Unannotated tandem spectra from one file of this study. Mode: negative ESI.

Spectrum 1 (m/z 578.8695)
100.056 100
506.338 99
315.956 98
219.935 90

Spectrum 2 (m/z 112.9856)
102.989 100
99.926 17
86.994 10
90.922 8
59.985 7

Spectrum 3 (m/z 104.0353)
70.183 100
74.024 32
50.318 21
58.278 21
61.704 20

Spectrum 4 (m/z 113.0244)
70.558 100
69.954 45
71.689 38
55.778 33
98.907 31
77.395 30
51.284 29
52.631 28
56.111 28

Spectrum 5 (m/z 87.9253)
87.925 100
60.993 13
70.884 3
77.094 3

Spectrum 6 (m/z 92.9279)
92.928 100
70.722 14
70.695 11
83.219 4
77.296 4
83.888 4
51.237 3
66.583 3
65.262 3
78.138 3
89.614 2
52.024 2

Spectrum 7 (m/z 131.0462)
70.086 100
88.040 88
58.789 20
126.612 20
83.381 19
75.666 18
59.454 18
54.088 18

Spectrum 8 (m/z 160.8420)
160.842 100
132.918 5
116.923 2
125.873 1
114.907 1

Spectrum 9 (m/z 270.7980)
69.787 100
217.931 48
125.873 18
69.581 14
124.007 14
66.666 12
70.298 12
85.466 11

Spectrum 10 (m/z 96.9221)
78.959 100
96.922 3

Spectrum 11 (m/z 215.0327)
156.848 100
136.086 94
157.943 93
77.936 88
212.023 87
162.160 86
143.100 84
146.126 76

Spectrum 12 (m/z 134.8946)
134.895 100
75.008 65
59.013 8
71.014 2
99.926 1
